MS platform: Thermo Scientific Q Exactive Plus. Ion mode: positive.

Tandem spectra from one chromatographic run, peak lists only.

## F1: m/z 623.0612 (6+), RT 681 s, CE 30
265.165 : 73; 283.175 : 48;
299.139 : 32; 301.155 : 31;
309.191 : 32; 327.202 : 36;
353.218 : 33; 468.214 : 100;
498.224 : 36; 605.298 : 85

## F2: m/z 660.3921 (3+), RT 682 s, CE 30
149.024 : 19; 177.112 : 25;
193.050 : 52; 221.139 : 13;
237.076 : 100; 238.079 : 10;
281.102 : 14; 660.394 : 14;
863.539 : 12; 864.039 : 9

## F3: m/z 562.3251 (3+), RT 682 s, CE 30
124.081 : 17; 133.086 : 100;
149.024 : 35; 177.112 : 48;
193.050 : 25; 199.125 : 16;
221.139 : 24; 237.076 : 14;
281.102 : 21; 325.129 : 14

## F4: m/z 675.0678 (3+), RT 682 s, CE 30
149.024 : 22; 177.112 : 22;
193.050 : 59; 221.139 : 12;
237.076 : 100; 238.079 : 12;
281.102 : 14; 675.069 : 11;
885.551 : 10; 886.053 : 11

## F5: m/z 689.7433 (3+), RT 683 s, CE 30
149.023 : 23; 177.112 : 21;
193.050 : 60; 221.139 : 10;
237.076 : 100; 238.079 : 13;
281.102 : 15; 684.402 : 9;
689.744 : 13; 908.065 : 9

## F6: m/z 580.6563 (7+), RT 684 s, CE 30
281.103 : 100; 283.176 : 27;
309.192 : 29; 325.129 : 68;
327.202 : 26; 353.218 : 16;
369.155 : 48; 371.229 : 18;
413.184 : 20; 459.280 : 16

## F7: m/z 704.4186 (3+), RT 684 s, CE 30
149.024 : 23; 177.112 : 25;
193.050 : 56; 221.139 : 12;
237.076 : 100; 238.079 : 12;
281.102 : 16; 699.078 : 9;
704.420 : 18; 930.079 : 10

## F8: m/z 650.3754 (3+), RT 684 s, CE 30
146.094 : 13; 149.023 : 29;
177.112 : 46; 193.050 : 66;
199.125 : 15; 221.139 : 26;
237.076 : 100; 281.102 : 35;
325.128 : 19; 650.378 : 18

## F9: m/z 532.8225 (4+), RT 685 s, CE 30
149.023 : 30; 177.112 : 44;
193.050 : 84; 199.126 : 17;
221.139 : 23; 237.076 : 100;
238.079 : 13; 281.102 : 26;
325.128 : 15; 369.154 : 13

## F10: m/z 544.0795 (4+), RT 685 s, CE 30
177.112 : 38; 193.050 : 82;
194.053 : 10; 199.125 : 11;
221.139 : 19; 237.076 : 100;
238.079 : 13; 243.151 : 9;
281.102 : 12; 719.429 : 11

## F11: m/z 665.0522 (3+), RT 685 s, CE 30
149.023 : 24; 177.112 : 29;
193.050 : 63; 221.139 : 14;
237.076 : 100; 238.079 : 13;
281.102 : 22; 325.129 : 11;
665.053 : 16; 871.028 : 10

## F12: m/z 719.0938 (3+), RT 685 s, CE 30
149.023 : 21; 177.112 : 23;
193.050 : 50; 221.139 : 11;
237.076 : 100; 238.079 : 13;
281.102 : 23; 325.128 : 10;
713.754 : 8; 719.093 : 19

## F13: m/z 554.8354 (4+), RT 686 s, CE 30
177.112 : 37; 193.050 : 82;
194.053 : 9; 199.125 : 11;
221.138 : 18; 237.076 : 100;
238.079 : 12; 281.102 : 15;
325.128 : 11; 734.104 : 9

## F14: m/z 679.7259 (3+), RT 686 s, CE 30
149.023 : 32; 177.112 : 38;
193.050 : 70; 221.139 : 18;
237.076 : 100; 238.079 : 11;
281.102 : 30; 325.129 : 20;
679.728 : 30; 892.540 : 10

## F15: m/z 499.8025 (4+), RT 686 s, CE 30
149.023 : 35; 176.076 : 47;
177.112 : 100; 193.050 : 89;
221.139 : 52; 237.076 : 49;
281.102 : 96; 325.128 : 70;
369.155 : 50; 413.182 : 31

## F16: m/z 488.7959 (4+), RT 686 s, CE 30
149.023 : 38; 176.076 : 49;
177.112 : 100; 193.049 : 99;
199.125 : 27; 221.139 : 45;
237.076 : 41; 281.103 : 95;
325.128 : 70; 369.155 : 47

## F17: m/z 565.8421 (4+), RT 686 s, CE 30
177.112 : 38; 193.050 : 75;
194.053 : 8; 199.125 : 12;
221.139 : 19; 237.076 : 100;
238.080 : 12; 281.102 : 13;
325.129 : 7; 748.780 : 9

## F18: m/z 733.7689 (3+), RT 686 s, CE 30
177.112 : 26; 193.050 : 55;
221.139 : 14; 237.076 : 100;
238.079 : 13; 281.102 : 33;
325.129 : 18; 728.429 : 12;
733.771 : 26; 973.603 : 8

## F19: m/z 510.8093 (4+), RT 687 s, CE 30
149.024 : 46; 176.076 : 46;
177.112 : 97; 193.050 : 92;
221.139 : 47; 237.076 : 50;
281.102 : 100; 325.129 : 74;
369.155 : 46; 414.301 : 68

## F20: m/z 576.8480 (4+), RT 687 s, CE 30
177.112 : 38; 193.050 : 79;
199.125 : 11; 221.139 : 20;
237.076 : 100; 238.079 : 12;
281.102 : 18; 325.129 : 11;
763.122 : 9; 763.454 : 9

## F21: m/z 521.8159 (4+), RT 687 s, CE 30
149.024 : 37; 176.076 : 48;
177.112 : 97; 193.050 : 90;
199.125 : 29; 221.139 : 51;
237.076 : 59; 281.102 : 100;
325.129 : 73; 369.155 : 52

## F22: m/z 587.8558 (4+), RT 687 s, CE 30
177.112 : 41; 193.050 : 77;
194.053 : 9; 199.125 : 14;
221.139 : 20; 237.076 : 100;
238.079 : 13; 243.151 : 8;
281.102 : 13; 778.132 : 10

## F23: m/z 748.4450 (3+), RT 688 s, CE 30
177.112 : 32; 193.050 : 73;
221.138 : 14; 237.076 : 100;
238.079 : 12; 281.102 : 47;
325.128 : 32; 369.155 : 15;
743.104 : 17; 748.446 : 27

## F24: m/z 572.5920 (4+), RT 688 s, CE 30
177.112 : 52; 193.050 : 62;
199.125 : 16; 221.139 : 28;
229.652 : 9; 237.076 : 100;
238.080 : 11; 243.151 : 12;
281.102 : 15; 325.129 : 9

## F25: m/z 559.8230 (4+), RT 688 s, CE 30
155.099 : 13; 168.107 : 10;
177.112 : 50; 193.050 : 62;
199.125 : 22; 221.139 : 29;
237.076 : 100; 238.079 : 11;
281.102 : 22; 325.128 : 11

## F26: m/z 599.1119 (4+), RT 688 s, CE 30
177.112 : 40; 193.050 : 80;
199.125 : 11; 221.139 : 21;
237.076 : 100; 238.079 : 15;
281.102 : 20; 325.129 : 11;
594.857 : 11; 595.106 : 9

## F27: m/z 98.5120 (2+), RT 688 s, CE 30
55.055 : 13; 57.935 : 17;
67.841 : 56; 70.066 : 12;
72.938 : 19; 79.054 : 23;
81.070 : 100; 87.004 : 29;
113.964 : 16; 131.974 : 12

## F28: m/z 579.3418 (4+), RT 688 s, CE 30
177.112 : 47; 193.050 : 70;
199.125 : 14; 221.139 : 28;
237.076 : 100; 238.080 : 11;
243.152 : 11; 265.165 : 10;
281.102 : 19; 325.128 : 11

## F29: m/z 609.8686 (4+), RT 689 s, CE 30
177.112 : 37; 193.050 : 72;
194.053 : 8; 199.125 : 12;
221.139 : 19; 237.076 : 100;
238.079 : 12; 281.102 : 18;
325.129 : 9; 605.864 : 13

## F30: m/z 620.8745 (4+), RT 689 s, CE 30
177.112 : 40; 193.050 : 81;
199.125 : 10; 221.139 : 22;
237.076 : 100; 238.079 : 12;
281.102 : 20; 325.129 : 11;
616.619 : 10; 616.869 : 10

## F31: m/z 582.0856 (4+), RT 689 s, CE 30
168.107 : 9; 177.112 : 58;
193.050 : 65; 199.125 : 19;
221.139 : 25; 237.076 : 100;
238.079 : 13; 281.102 : 25;
325.128 : 17; 369.155 : 9

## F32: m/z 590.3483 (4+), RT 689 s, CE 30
177.112 : 54; 193.050 : 76;
199.125 : 20; 221.139 : 29;
237.076 : 100; 238.079 : 15;
243.152 : 10; 281.102 : 30;
325.129 : 17; 343.166 : 18

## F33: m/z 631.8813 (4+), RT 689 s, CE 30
177.112 : 36; 193.050 : 71;
199.125 : 11; 221.139 : 19;
237.076 : 100; 238.079 : 11;
281.103 : 17; 627.625 : 11;
627.876 : 16; 628.127 : 10

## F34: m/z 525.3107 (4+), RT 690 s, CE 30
149.024 : 51; 176.076 : 42;
177.112 : 85; 193.050 : 100;
198.089 : 28; 221.139 : 36;
237.076 : 62; 281.103 : 78;
325.129 : 62; 369.155 : 40

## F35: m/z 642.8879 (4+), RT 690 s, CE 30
177.112 : 33; 193.050 : 67;
199.125 : 9; 221.139 : 18;
237.076 : 100; 238.079 : 12;
281.102 : 22; 325.128 : 12;
638.882 : 16; 639.133 : 10

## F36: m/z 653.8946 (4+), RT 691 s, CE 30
193.050 : 65; 199.125 : 11;
221.139 : 19; 237.076 : 100;
238.080 : 13; 281.102 : 23;
325.129 : 12; 649.640 : 13;
649.889 : 19; 650.139 : 11

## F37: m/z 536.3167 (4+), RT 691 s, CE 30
149.023 : 40; 176.076 : 19;
177.112 : 64; 193.050 : 100;
199.125 : 18; 221.139 : 26;
237.076 : 83; 281.102 : 39;
325.129 : 24; 369.155 : 17

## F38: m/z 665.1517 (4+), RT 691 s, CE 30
193.050 : 67; 221.139 : 19;
237.076 : 100; 238.080 : 13;
281.102 : 25; 325.129 : 15;
660.647 : 11; 660.896 : 22;
661.145 : 13; 665.152 : 18

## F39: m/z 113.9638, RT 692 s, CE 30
63.444 : 17; 67.864 : 100;
67.868 : 45; 71.237 : 21;
75.695 : 21; 78.169 : 17;
97.425 : 84

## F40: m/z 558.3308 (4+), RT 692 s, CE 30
176.076 : 31; 177.112 : 69;
193.050 : 100; 198.089 : 14;
199.125 : 17; 221.139 : 35;
237.076 : 72; 281.102 : 55;
325.129 : 36; 369.155 : 22

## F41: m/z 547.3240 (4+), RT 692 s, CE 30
176.076 : 18; 177.112 : 62;
193.050 : 100; 198.089 : 11;
199.126 : 16; 221.139 : 34;
237.076 : 81; 281.102 : 37;
325.128 : 23; 369.155 : 19

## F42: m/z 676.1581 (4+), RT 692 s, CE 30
193.050 : 65; 221.139 : 20;
237.076 : 100; 238.080 : 13;
281.102 : 25; 325.129 : 15;
671.652 : 12; 671.903 : 19;
672.153 : 12; 676.159 : 24

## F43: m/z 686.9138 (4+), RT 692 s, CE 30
193.050 : 69; 221.139 : 24;
237.076 : 100; 238.080 : 14;
281.102 : 37; 325.129 : 22;
682.659 : 15; 682.909 : 24;
683.159 : 14; 686.916 : 16

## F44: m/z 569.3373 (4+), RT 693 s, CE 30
176.076 : 20; 177.112 : 66;
193.050 : 98; 199.125 : 21;
221.139 : 33; 237.076 : 100;
243.152 : 13; 281.102 : 39;
325.129 : 29; 369.155 : 16

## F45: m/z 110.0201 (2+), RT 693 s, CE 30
58.690 : 21; 76.417 : 20;
78.559 : 24; 95.406 : 20;
97.422 : 100; 107.099 : 20;
135.600 : 19

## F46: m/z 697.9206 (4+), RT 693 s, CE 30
193.050 : 73; 221.139 : 28;
237.076 : 100; 281.102 : 49;
325.129 : 29; 369.155 : 18;
693.667 : 14; 693.915 : 25;
694.166 : 16; 697.924 : 23

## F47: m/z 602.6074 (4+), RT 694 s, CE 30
176.076 : 17; 177.112 : 68;
193.050 : 94; 199.125 : 21;
221.139 : 35; 237.076 : 100;
238.079 : 15; 281.102 : 47;
325.129 : 32; 369.155 : 20

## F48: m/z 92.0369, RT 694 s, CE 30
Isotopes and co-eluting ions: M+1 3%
52.019 : 100; 59.931 : 20;
65.027 : 30; 89.002 : 77

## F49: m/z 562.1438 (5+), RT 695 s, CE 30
193.050 : 100; 198.089 : 21;
199.125 : 38; 221.139 : 57;
237.076 : 88; 243.152 : 15;
281.102 : 80; 325.129 : 58;
369.155 : 36; 413.181 : 21

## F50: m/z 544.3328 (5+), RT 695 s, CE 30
193.050 : 100; 198.089 : 21;
199.125 : 43; 221.139 : 51;
237.076 : 75; 243.152 : 19;
281.102 : 84; 325.129 : 61;
369.155 : 38; 413.181 : 21

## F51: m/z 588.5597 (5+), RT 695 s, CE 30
221.139 : 52; 237.076 : 100;
238.079 : 10; 243.152 : 15;
265.165 : 12; 281.102 : 66;
283.175 : 11; 325.128 : 46;
369.155 : 29; 413.180 : 15

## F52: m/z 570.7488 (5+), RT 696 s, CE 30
198.089 : 18; 199.125 : 33;
221.139 : 55; 237.076 : 100;
243.152 : 17; 265.164 : 15;
281.102 : 61; 325.129 : 44;
369.154 : 26; 413.181 : 16

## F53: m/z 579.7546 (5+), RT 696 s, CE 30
199.125 : 33; 221.139 : 50;
237.076 : 100; 238.079 : 14;
243.152 : 17; 281.102 : 55;
325.128 : 37; 369.155 : 27;
385.092 : 17; 413.181 : 13

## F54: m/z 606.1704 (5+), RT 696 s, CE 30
221.139 : 41; 237.076 : 100;
238.080 : 13; 243.152 : 11;
265.164 : 11; 281.102 : 55;
301.155 : 11; 325.129 : 37;
369.155 : 22; 413.180 : 12

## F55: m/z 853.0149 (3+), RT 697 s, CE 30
193.050 : 34; 237.076 : 32;
843.351 : 36; 843.683 : 38;
844.017 : 41; 847.007 : 69;
847.341 : 80; 847.674 : 100;
848.007 : 58; 853.013 : 67

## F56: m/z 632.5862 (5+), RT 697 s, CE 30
221.139 : 44; 237.076 : 100;
238.080 : 12; 243.152 : 14;
265.165 : 12; 281.102 : 47;
283.175 : 9; 325.129 : 31;
369.155 : 19; 413.181 : 9

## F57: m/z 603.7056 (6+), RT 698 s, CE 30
265.165 : 31; 281.102 : 100;
282.105 : 13; 283.175 : 21;
307.118 : 14; 325.129 : 74;
326.132 : 13; 327.201 : 14;
369.155 : 52; 413.182 : 24

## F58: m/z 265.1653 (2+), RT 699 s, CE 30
67.055 : 39; 73.029 : 39;
89.060 : 55; 95.086 : 47;
120.081 : 67; 121.084 : 83;
166.086 : 67; 167.089 : 100;
406.094 : 36; 470.471 : 42

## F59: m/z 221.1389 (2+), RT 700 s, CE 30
68.444 : 100; 73.029 : 52;
89.060 : 44; 95.086 : 40;
97.426 : 43; 111.081 : 42;
161.133 : 61; 175.147 : 51;
178.122 : 40; 193.158 : 59

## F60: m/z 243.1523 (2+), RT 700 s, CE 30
58.042 : 61; 59.612 : 58;
70.912 : 65; 73.029 : 82;
80.055 : 90; 102.068 : 100;
200.050 : 62; 220.020 : 62;
448.715 : 62; 481.503 : 66

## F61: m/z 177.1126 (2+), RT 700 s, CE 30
81.070 : 8; 88.022 : 35;
89.060 : 12; 95.086 : 11;
107.085 : 14; 121.101 : 17;
128.950 : 9; 146.961 : 7;
149.023 : 100; 194.984 : 10

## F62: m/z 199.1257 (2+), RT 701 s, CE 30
69.070 : 100; 73.029 : 16;
74.097 : 20; 97.101 : 14;
111.117 : 55; 128.951 : 47;
130.967 : 37; 146.961 : 37;
148.977 : 85; 176.959 : 61

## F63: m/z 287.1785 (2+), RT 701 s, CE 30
104.975 : 4; 112.076 : 5;
117.880 : 4; 137.060 : 16;
171.044 : 6; 183.852 : 5;
203.070 : 100; 226.894 : 5;
269.189 : 5; 331.395 : 4

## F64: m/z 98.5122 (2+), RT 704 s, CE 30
55.055 : 18; 57.935 : 43;
72.938 : 47; 79.054 : 32;
81.070 : 100; 87.004 : 41;
90.948 : 18; 98.512 : 23;
113.964 : 38; 131.974 : 21

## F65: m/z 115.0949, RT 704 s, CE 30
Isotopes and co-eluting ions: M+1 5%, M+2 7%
65.816 : 20; 97.423 : 100

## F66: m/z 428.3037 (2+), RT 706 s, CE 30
87.044 : 25; 89.060 : 100;
110.036 : 25; 117.091 : 78;
133.086 : 62; 149.024 : 20;
177.112 : 25; 193.050 : 33;
428.306 : 42; 606.408 : 22

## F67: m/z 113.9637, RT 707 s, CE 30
53.693 : 25; 97.421 : 81;
97.427 : 100; 98.827 : 29;
111.063 : 33; 112.272 : 28

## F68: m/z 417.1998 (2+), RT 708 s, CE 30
89.060 : 12; 184.044 : 21;
184.546 : 5; 206.058 : 100;
206.559 : 20; 303.115 : 13;
325.128 : 25; 325.630 : 6;
385.091 : 8; 429.118 : 5

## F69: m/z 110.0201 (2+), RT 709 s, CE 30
63.405 : 18; 97.426 : 100;
169.135 : 19

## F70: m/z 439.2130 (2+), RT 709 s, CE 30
89.060 : 17; 133.086 : 7;
184.044 : 24; 206.058 : 100;
206.559 : 22; 325.129 : 21;
347.142 : 20; 347.644 : 7;
385.092 : 10; 429.117 : 7

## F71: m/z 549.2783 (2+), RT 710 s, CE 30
89.060 : 58; 110.036 : 54;
133.086 : 35; 149.023 : 35;
193.049 : 100; 206.057 : 20;
237.076 : 43; 385.092 : 36;
429.118 : 28; 435.738 : 18

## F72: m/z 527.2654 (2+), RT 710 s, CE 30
87.044 : 20; 89.060 : 73;
110.036 : 64; 133.086 : 44;
149.023 : 33; 193.050 : 100;
206.057 : 28; 237.076 : 42;
385.092 : 32; 429.118 : 22

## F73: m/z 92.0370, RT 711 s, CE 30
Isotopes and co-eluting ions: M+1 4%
52.019 : 97; 59.931 : 37;
68.017 : 76; 89.002 : 100

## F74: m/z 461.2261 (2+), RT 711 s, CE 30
89.060 : 23; 133.086 : 10;
184.044 : 23; 206.057 : 100;
206.559 : 21; 325.128 : 12;
347.141 : 20; 347.643 : 8;
369.154 : 12; 385.091 : 13

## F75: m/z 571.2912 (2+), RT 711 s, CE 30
87.044 : 16; 89.060 : 65;
110.036 : 54; 133.086 : 41;
149.023 : 38; 193.050 : 100;
206.058 : 31; 237.076 : 50;
385.092 : 34; 429.118 : 44

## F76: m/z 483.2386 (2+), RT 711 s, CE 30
89.060 : 26; 117.091 : 12;
133.086 : 12; 184.044 : 26;
206.057 : 100; 206.559 : 22;
347.141 : 10; 369.155 : 15;
385.092 : 14; 391.167 : 10

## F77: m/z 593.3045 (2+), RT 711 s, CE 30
87.044 : 20; 89.060 : 79;
110.036 : 57; 133.086 : 53;
149.023 : 38; 193.049 : 100;
206.057 : 40; 237.076 : 50;
385.092 : 40; 429.118 : 56

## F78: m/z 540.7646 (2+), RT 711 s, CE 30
87.044 : 22; 89.060 : 89;
110.036 : 59; 133.086 : 56;
149.023 : 36; 184.044 : 29;
193.050 : 79; 206.057 : 100;
237.076 : 38; 385.092 : 24

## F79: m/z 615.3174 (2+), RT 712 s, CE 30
87.044 : 25; 89.060 : 92;
110.036 : 58; 133.086 : 62;
149.023 : 42; 193.050 : 100;
206.058 : 46; 237.076 : 47;
385.092 : 46; 429.118 : 64

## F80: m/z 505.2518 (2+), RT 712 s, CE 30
89.060 : 32; 133.086 : 16;
184.044 : 29; 193.050 : 10;
206.057 : 100; 206.559 : 19;
369.154 : 12; 385.092 : 16;
391.167 : 16; 399.681 : 11

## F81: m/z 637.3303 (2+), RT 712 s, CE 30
89.060 : 100; 110.036 : 58;
133.086 : 78; 149.023 : 36;
177.112 : 29; 193.050 : 81;
206.057 : 56; 237.076 : 39;
385.092 : 42; 429.118 : 64

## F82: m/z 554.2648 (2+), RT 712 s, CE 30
87.044 : 20; 89.060 : 81;
110.036 : 33; 133.086 : 51;
149.023 : 20; 184.044 : 39;
193.049 : 37; 206.057 : 100;
206.559 : 20; 237.076 : 21

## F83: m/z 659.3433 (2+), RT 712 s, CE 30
110.036 : 71; 133.086 : 100;
149.023 : 46; 177.112 : 40;
184.044 : 28; 193.050 : 92;
206.057 : 75; 237.076 : 46;
385.092 : 55; 429.118 : 77

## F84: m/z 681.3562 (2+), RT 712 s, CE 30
110.036 : 62; 133.086 : 100;
149.023 : 44; 177.112 : 40;
184.044 : 23; 193.050 : 85;
206.058 : 67; 237.076 : 39;
385.092 : 53; 429.118 : 70

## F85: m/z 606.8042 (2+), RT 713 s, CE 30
87.044 : 33; 89.060 : 100;
110.036 : 43; 133.086 : 72;
149.024 : 24; 177.112 : 31;
184.044 : 26; 193.050 : 46;
206.058 : 86; 385.092 : 23

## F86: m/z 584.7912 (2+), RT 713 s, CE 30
87.044 : 25; 89.060 : 90;
110.036 : 34; 133.086 : 61;
177.112 : 24; 184.044 : 39;
193.050 : 32; 206.058 : 100;
206.559 : 19; 385.092 : 19

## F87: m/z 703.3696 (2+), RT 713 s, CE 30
110.036 : 53; 133.086 : 100;
149.024 : 40; 177.112 : 42;
184.044 : 29; 193.050 : 76;
206.058 : 78; 237.076 : 35;
385.092 : 49; 429.118 : 66

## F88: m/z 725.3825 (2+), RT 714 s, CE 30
110.036 : 43; 133.086 : 100;
149.024 : 32; 177.112 : 43;
184.044 : 25; 193.050 : 66;
206.058 : 81; 237.076 : 28;
385.092 : 48; 429.118 : 57

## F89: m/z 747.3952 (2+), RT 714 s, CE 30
110.036 : 45; 133.086 : 100;
149.023 : 34; 177.112 : 44;
184.044 : 33; 193.050 : 67;
206.058 : 86; 237.076 : 31;
385.092 : 50; 429.118 : 63

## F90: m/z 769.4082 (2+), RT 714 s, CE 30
110.036 : 32; 133.086 : 100;
149.024 : 31; 177.112 : 45;
184.044 : 29; 193.050 : 63;
206.058 : 83; 237.076 : 26;
385.092 : 49; 429.118 : 53

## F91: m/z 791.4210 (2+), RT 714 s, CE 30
110.036 : 38; 133.086 : 99;
149.024 : 36; 177.112 : 40;
184.044 : 41; 193.050 : 67;
206.058 : 100; 237.076 : 27;
385.092 : 55; 429.118 : 57

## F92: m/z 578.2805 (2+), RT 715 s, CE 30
87.044 : 19; 89.060 : 70;
110.036 : 22; 133.086 : 43;
177.112 : 19; 184.044 : 33;
193.050 : 26; 206.058 : 100;
206.559 : 21; 385.092 : 17

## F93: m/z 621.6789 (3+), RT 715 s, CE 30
133.086 : 51; 149.024 : 21;
177.112 : 28; 184.044 : 29;
193.050 : 46; 206.058 : 100;
206.559 : 22; 237.076 : 19;
385.092 : 25; 429.119 : 24

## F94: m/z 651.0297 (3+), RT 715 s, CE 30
149.024 : 22; 177.112 : 30;
184.044 : 30; 193.050 : 45;
206.058 : 100; 206.559 : 24;
221.139 : 14; 237.076 : 21;
385.092 : 30; 429.119 : 26

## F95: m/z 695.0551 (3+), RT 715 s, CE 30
149.024 : 17; 177.112 : 31;
184.044 : 31; 193.050 : 38;
206.058 : 100; 206.559 : 24;
237.076 : 17; 385.092 : 30;
429.119 : 28; 473.145 : 16

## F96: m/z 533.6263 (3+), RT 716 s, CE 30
133.086 : 29; 162.031 : 9;
177.112 : 13; 184.044 : 27;
193.050 : 13; 206.058 : 100;
206.559 : 22; 385.092 : 15;
429.118 : 8; 473.145 : 8

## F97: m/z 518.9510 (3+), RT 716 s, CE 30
110.036 : 9; 133.086 : 29;
149.023 : 8; 162.031 : 9;
177.112 : 11; 184.044 : 28;
193.050 : 18; 206.057 : 100;
206.559 : 21; 385.092 : 16

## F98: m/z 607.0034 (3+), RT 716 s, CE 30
133.086 : 38; 149.023 : 14;
162.031 : 12; 177.112 : 18;
184.044 : 35; 193.050 : 25;
206.058 : 100; 206.559 : 28;
385.092 : 20; 429.118 : 12

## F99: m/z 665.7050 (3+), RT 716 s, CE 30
149.024 : 13; 177.112 : 21;
184.044 : 32; 193.050 : 26;
206.058 : 100; 206.559 : 22;
237.076 : 11; 385.092 : 21;
429.118 : 16; 473.145 : 12

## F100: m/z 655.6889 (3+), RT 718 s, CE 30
149.024 : 13; 162.031 : 12;
177.112 : 22; 184.044 : 31;
193.050 : 25; 206.058 : 100;
206.559 : 22; 221.139 : 11;
385.092 : 19; 429.119 : 11

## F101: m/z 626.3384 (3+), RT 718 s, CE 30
133.086 : 42; 149.023 : 12;
162.031 : 11; 177.112 : 20;
184.044 : 30; 193.050 : 21;
206.058 : 100; 206.559 : 22;
385.092 : 18; 473.146 : 10

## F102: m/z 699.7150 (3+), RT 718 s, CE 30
149.023 : 16; 177.112 : 31;
184.044 : 27; 193.050 : 30;
206.058 : 100; 206.559 : 26;
221.139 : 15; 237.076 : 15;
385.092 : 23; 429.118 : 15

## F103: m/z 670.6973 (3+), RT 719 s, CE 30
149.024 : 19; 177.112 : 33;
184.044 : 33; 193.050 : 35;
206.058 : 100; 206.559 : 24;
221.139 : 15; 237.076 : 17;
385.092 : 20; 429.119 : 13

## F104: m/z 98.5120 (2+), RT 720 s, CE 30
56.943 : 43; 57.935 : 96;
67.839 : 30; 72.938 : 82;
81.070 : 69; 87.004 : 100;
90.948 : 30; 98.512 : 33;
113.964 : 90; 131.974 : 45

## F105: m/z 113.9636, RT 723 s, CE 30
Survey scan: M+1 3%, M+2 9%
58.832 : 76; 64.744 : 68;
65.521 : 72; 70.647 : 100;
79.172 : 69; 81.428 : 93;
86.545 : 75

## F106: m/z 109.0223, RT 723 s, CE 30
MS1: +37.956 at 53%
68.402 : 98; 87.243 : 100

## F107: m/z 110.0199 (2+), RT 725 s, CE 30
67.543 : 80; 127.749 : 100;
136.787 : 90; 190.418 : 86

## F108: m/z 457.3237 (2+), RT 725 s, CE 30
89.060 : 35; 117.091 : 37;
129.091 : 16; 133.086 : 21;
350.293 : 11; 368.303 : 18;
386.313 : 100; 404.324 : 50;
457.330 : 21; 664.445 : 11

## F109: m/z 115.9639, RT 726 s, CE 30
56.501 : 79; 75.883 : 90;
104.478 : 100

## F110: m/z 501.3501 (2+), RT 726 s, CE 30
87.044 : 32; 89.060 : 100;
110.036 : 24; 117.091 : 98;
133.086 : 72; 175.133 : 27;
177.112 : 20; 193.050 : 43;
206.058 : 44; 251.091 : 34

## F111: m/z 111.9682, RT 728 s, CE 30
56.220 : 31; 62.916 : 30;
63.971 : 27; 68.499 : 31;
68.566 : 100; 75.105 : 28;
86.804 : 33; 87.591 : 29;
97.423 : 64; 99.414 : 31

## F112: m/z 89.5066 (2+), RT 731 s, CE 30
72.938 : 24; 77.999 : 7;
87.004 : 80; 96.009 : 11;
98.512 : 22; 108.958 : 11;
113.964 : 100; 115.964 : 5;
131.974 : 54; 154.990 : 14

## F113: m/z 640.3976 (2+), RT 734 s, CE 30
89.060 : 59; 110.036 : 26;
133.086 : 46; 193.050 : 27;
206.058 : 38; 302.079 : 37;
355.263 : 100; 373.274 : 41;
409.183 : 39; 871.501 : 28

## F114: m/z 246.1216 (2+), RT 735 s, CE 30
83.086 : 13; 95.086 : 19;
105.070 : 13; 179.559 : 18;
193.574 : 14; 225.608 : 16;
234.614 : 100; 235.115 : 30;
243.619 : 22; 246.121 : 41

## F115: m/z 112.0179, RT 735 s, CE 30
50.158 : 94; 54.014 : 83;
63.009 : 100; 69.106 : 94;
72.032 : 99; 99.524 : 95;
107.736 : 98

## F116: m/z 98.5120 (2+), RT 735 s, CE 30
56.943 : 54; 57.935 : 75;
72.938 : 100; 81.070 : 45;
87.004 : 96; 90.948 : 29;
98.512 : 19; 113.964 : 68;
116.972 : 22; 131.974 : 31

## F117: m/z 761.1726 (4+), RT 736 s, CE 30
221.139 : 18; 237.076 : 38;
280.066 : 14; 281.102 : 19;
302.079 : 100; 302.581 : 40;
385.093 : 36; 429.119 : 22;
577.134 : 19; 621.162 : 16

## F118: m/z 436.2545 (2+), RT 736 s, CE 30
89.060 : 14; 107.086 : 11;
110.036 : 11; 206.058 : 21;
355.263 : 100; 356.267 : 19;
400.330 : 12; 409.182 : 32;
427.194 : 19; 463.214 : 22
